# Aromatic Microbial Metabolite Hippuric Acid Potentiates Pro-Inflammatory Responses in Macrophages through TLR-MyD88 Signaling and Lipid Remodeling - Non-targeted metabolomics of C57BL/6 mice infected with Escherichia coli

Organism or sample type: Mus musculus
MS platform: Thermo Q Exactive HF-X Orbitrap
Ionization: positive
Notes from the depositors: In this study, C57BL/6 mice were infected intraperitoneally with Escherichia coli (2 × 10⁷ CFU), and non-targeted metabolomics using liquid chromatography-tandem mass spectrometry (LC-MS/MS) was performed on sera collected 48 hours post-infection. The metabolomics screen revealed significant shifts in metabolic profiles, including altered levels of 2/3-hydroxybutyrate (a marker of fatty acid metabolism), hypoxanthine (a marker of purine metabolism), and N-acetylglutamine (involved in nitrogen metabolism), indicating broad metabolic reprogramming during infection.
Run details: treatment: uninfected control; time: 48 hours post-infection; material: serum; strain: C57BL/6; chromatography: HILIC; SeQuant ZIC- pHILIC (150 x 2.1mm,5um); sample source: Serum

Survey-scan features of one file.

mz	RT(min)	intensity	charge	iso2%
130.087	13.46	3.2e7	-	-
212.096	13.48	1.0e8	-	-
165.089	13.48	1.1e7	-	-
110.072	13.48	9.1e6	-	-
194.085	13.48	7.8e6	-	-
160.076	13.50	2.5e7	-	-
156.077	13.52	5.5e7	1	-
84.081	13.56	1.9e7	1	-
104.071	13.56	1.4e7	-	-
147.113	13.58	1.3e8	1	1
130.087	13.58	3.9e7	1	-
148.117	13.58	8.9e6	1	-
194.085	13.63	7.5e6	-	-
193.998	13.67	2.4e7	-	-
160.076	13.75	6.1e7	-	-
176.972	13.78	5.1e7	-	-
194.085	13.78	7.7e6	-	-
122.082	13.78	7.3e6	-	-
175.120	13.80	2.7e7	-	-
160.076	13.90	7.1e7	1	-
212.096	13.92	7.6e7	1	-
161.080	13.94	7.9e6	-	-
177.103	13.95	2.7e7	1	1
193.998	13.95	2.4e7	-	-
194.085	13.95	7.3e6	-	-
175.120	13.97	2.9e8	1	-
185.128	13.97	2.6e7	-	-
176.972	14.20	4.7e7	-	-
104.071	14.22	1.0e7	-	-
193.998	14.29	2.3e7	-	-
104.071	14.33	1.1e7	-	-
176.972	14.35	5.0e7	-	-
149.024	14.35	7.8e6	-	-
104.071	14.41	1.1e7	-	-
193.998	14.54	2.3e7	-	-
104.071	14.56	1.1e7	-	-
149.024	14.60	7.2e6	-	-
176.972	14.69	4.7e7	-	-
122.082	14.86	7.4e6	-	-
212.096	14.92	7.2e7	1	-
176.972	14.92	4.6e7	-	-
104.071	14.97	1.2e7	-	-
193.998	15.33	2.2e7	-	-
212.096	15.39	7.3e7	-	-
176.972	15.48	4.4e7	-	-
193.998	15.48	2.2e7	-	-
194.085	15.48	7.4e6	-	-
122.082	15.56	7.2e6	-	-
104.071	15.63	1.1e7	-	-
104.071	15.67	9.6e6	-	-
128.954	15.81	1.7e7	-	-
64.016	15.86	2.2e7	-	-
198.954	15.86	1.2e7	1	2
62.982	15.88	2.1e7	-	-
62.982	15.90	3.5e7	-	-
274.911	15.92	5.1e7	-	-
220.936	15.92	8.8e6	-	-
64.016	15.94	3.8e7	-	-
64.016	15.96	4.2e7	-	-
128.954	15.97	5.6e8	-	-
234.918	15.99	1.4e8	-	-
208.939	15.99	1.2e7	-	-
106.972	15.99	9.5e6	-	-
64.016	16.01	6.0e7	1	-
62.982	16.03	6.5e7	-	-
106.972	16.03	1.1e7	-	-
274.911	16.07	1.3e8	-	-
358.919	16.07	1.6e7	1	3
128.954	16.09	7.1e8	-	-
318.901	16.09	2.9e7	-	-
208.939	16.09	1.4e7	-	-
424.865	16.09	1.2e7	-	-
105.043	16.09	1.1e7	-	-
62.982	16.10	7.0e7	-	-
212.936	16.10	1.3e7	-	-
64.016	16.12	6.6e7	-	-
274.937	16.12	2.4e7	-	-
252.929	16.12	8.7e6	-	-
234.918	16.14	1.7e8	1	1
168.947	16.14	1.6e8	1	1
274.911	16.14	1.4e8	1	1
340.883	16.14	8.5e7	1	-
380.875	16.14	5.4e7	1	2
446.847	16.14	4.0e7	1	2
296.919	16.14	2.7e7	1	2
486.840	16.14	2.0e7	-	-
380.901	16.14	1.5e7	1	-
552.812	16.14	1.4e7	1	3
526.885	16.14	1.2e7	1	6
402.883	16.14	1.0e7	1	-
486.866	16.14	7.2e6	1	-
128.954	16.16	7.2e8	1	1
106.972	16.20	1.1e7	-	-
64.016	16.22	5.1e7	-	-
144.928	16.22	2.8e7	-	-
128.954	16.23	5.2e8	-	-
62.982	16.23	5.3e7	-	-
290.885	16.27	9.2e6	-	-
62.982	16.29	3.5e7	-	-
64.016	16.29	3.1e7	-	-
250.892	16.29	1.3e7	1	6
144.928	16.31	5.7e7	1	8
184.921	16.31	1.4e7	-	-
78.956	16.33	1.3e7	-	-
160.902	16.37	1.6e7	1	14
78.956	16.37	1.3e7	-	-
94.930	16.37	7.9e6	-	-
64.016	16.38	9.3e6	-	-
212.096	16.40	2.9e7	-	-
78.956	16.44	9.9e6	-	-
94.930	16.46	1.2e7	-	-
94.930	16.48	1.3e7	-	-
250.052	16.52	8.3e6	1	5
212.096	16.54	3.8e7	-	-
104.071	16.75	8.0e6	-	-
212.096	16.76	4.9e7	-	-
198.954	16.76	7.5e6	-	-
193.998	16.80	1.7e7	-	-
198.954	16.92	8.7e6	1	-
104.071	17.03	9.3e6	-	-
194.085	17.05	7.2e6	-	-
212.096	17.14	6.7e7	-	-
176.972	17.14	3.7e7	-	-
104.071	17.14	9.7e6	-	-
149.024	17.26	7.2e6	-	-
193.998	17.32	1.9e7	-	-
104.071	17.37	9.8e6	-	-
176.972	17.41	3.8e7	-	-
193.998	17.45	1.9e7	-	-
198.954	17.52	8.1e6	-	-
176.972	17.56	3.8e7	-	-
176.972	17.64	3.9e7	-	-
212.096	17.66	7.1e7	-	-
193.998	17.66	2.0e7	-	-
212.096	17.75	7.1e7	-	-
198.954	17.75	7.7e6	-	-
194.085	17.88	7.6e6	-	-
104.071	17.92	9.5e6	-	-
104.071	18.02	8.8e6	-	-
193.998	18.13	2.1e7	1	-
176.972	18.26	4.1e7	-	-
104.071	18.26	9.6e6	-	-
194.085	18.26	8.0e6	-	-
212.096	18.28	8.2e7	1	-
193.998	18.28	2.0e7	-	-
194.085	18.40	7.9e6	-	-
352.936	18.43	9.6e6	-	-
194.085	18.47	7.7e6	1	1
176.972	18.57	4.2e7	-	-
193.998	18.57	2.1e7	-	-
212.096	18.70	8.2e7	-	-
176.972	18.76	4.0e7	-	-
194.085	18.76	7.8e6	-	-
193.998	18.77	2.1e7	-	-
212.096	18.89	8.1e7	-	-
104.071	18.95	9.4e6	-	-
194.085	18.95	7.8e6	-	-
104.071	19.02	1.1e7	-	-
149.024	19.10	9.8e6	-	-
149.024	19.16	1.5e7	-	-
212.096	19.23	4.0e7	-	-
172.134	19.23	9.5e6	-	-
338.342	19.31	1.0e7	1	3
212.096	19.41	2.0e7	-	-
149.024	19.41	8.0e6	-	-
104.071	19.68	7.8e6	-	-
135.102	19.68	7.5e6	-	-
212.096	19.77	1.4e7	-	-
135.102	19.81	8.1e6	-	-
212.096	19.93	1.3e7	-	-
149.024	20.18	7.4e6	-	-
135.102	20.31	8.4e6	-	-
149.024	20.31	7.8e6	-	-
135.102	20.41	7.9e6	-	-
149.024	20.64	7.4e6	-	-
212.096	20.66	1.0e7	-	-
212.096	20.80	9.0e6	-	-
135.102	20.84	9.0e6	-	-
149.024	20.84	7.3e6	-	-
135.102	20.93	8.6e6	-	-
149.024	21.09	7.3e6	-	-
135.102	21.39	9.7e6	-	-
149.024	21.39	7.3e6	-	-
212.096	21.47	9.8e6	-	-
149.024	21.49	7.2e6	-	-
135.102	21.57	8.8e6	-	-
239.140	21.57	7.6e6	-	-
212.096	21.80	1.2e7	-	-
239.140	21.80	7.9e6	-	-
212.096	21.97	1.2e7	-	-
88.076	21.97	7.8e6	-	-
239.140	21.99	7.8e6	-	-
135.102	22.03	8.9e6	-	-
212.096	22.11	1.2e7	-	-
88.076	22.11	8.2e6	1	-
239.140	22.13	8.0e6	-	-
135.102	22.14	9.0e6	-	-
135.102	22.28	9.5e6	-	-
88.076	22.36	7.4e6	-	-
135.102	22.38	9.4e6	-	-
212.096	22.57	1.3e7	-	-
239.140	22.64	7.8e6	-	-
104.071	22.72	8.0e6	-	-
149.024	22.72	7.2e6	-	-
212.096	22.74	1.4e7	-	-
212.096	22.82	1.5e7	-	-
135.102	22.82	8.8e6	-	-
239.140	22.82	8.6e6	-	-
135.102	22.88	9.7e6	-	-
104.071	22.99	8.2e6	-	-
135.102	23.01	9.7e6	-	-
212.096	23.24	1.6e7	-	-
104.071	23.26	8.8e6	-	-
239.140	23.26	7.9e6	-	-
149.024	23.28	7.4e6	-	-
149.024	23.36	7.6e6	-	-
135.102	23.37	9.5e6	-	-
104.071	23.37	9.1e6	-	-
151.097	23.43	7.4e6	-	-
104.071	23.55	8.8e6	-	-
135.102	23.61	9.1e6	-	-
151.097	23.62	7.2e6	-	-
212.096	23.66	1.8e7	-	-
135.102	23.76	8.8e6	-	-
149.024	23.76	7.4e6	-	-
239.140	23.80	7.6e6	-	-
212.096	23.89	1.8e7	-	-
135.102	23.93	8.2e6	-	-
151.097	24.01	7.5e6	-	-
212.096	24.03	2.0e7	-	-
149.024	24.03	7.7e6	-	-
104.071	24.10	1.0e7	-	-
135.102	24.14	8.0e6	-	-
239.140	24.14	7.8e6	-	-
151.097	24.24	7.4e6	-	-
149.024	24.28	7.7e6	-	-
212.096	24.30	2.1e7	-	-
149.024	24.35	7.8e6	-	-
135.102	24.37	7.6e6	-	-
104.071	24.39	1.1e7	-	-
151.097	24.41	7.3e6	-	-
104.071	24.49	1.1e7	-	-
212.096	24.62	2.2e7	-	-
104.071	24.64	1.1e7	-	-
135.102	24.66	8.2e6	-	-
149.024	24.66	7.6e6	-	-
104.071	24.70	1.1e7	-	-
212.096	24.77	2.3e7	-	-
104.071	24.77	1.2e7	-	-
135.102	24.77	7.8e6	-	-
151.097	24.77	7.7e6	-	-
104.071	24.95	1.2e7	-	-
135.102	24.95	7.3e6	-	-
130.159	24.97	7.3e6	-	-
135.102	25.06	7.4e6	-	-
212.096	25.16	2.5e7	-	-
151.097	25.16	7.7e6	-	-
149.024	25.16	7.5e6	-	-
104.071	25.22	1.2e7	-	-
212.096	25.31	2.8e7	-	-
239.140	25.31	8.6e6	-	-
149.024	25.31	8.1e6	-	-
151.097	25.31	7.8e6	-	-
171.113	25.31	7.6e6	-	-
135.102	25.39	7.4e6	-	-
104.071	25.50	1.3e7	-	-
151.097	25.52	7.4e6	-	-
212.096	25.56	2.7e7	-	-
239.140	25.58	7.5e6	-	-
212.096	25.67	2.7e7	-	-
239.140	25.67	7.4e6	-	-
104.071	25.75	1.3e7	-	-
151.097	25.75	7.7e6	-	-
171.113	25.77	7.4e6	-	-
212.096	25.90	2.7e7	-	-
239.140	25.90	7.4e6	-	-
171.113	25.90	7.2e6	-	-
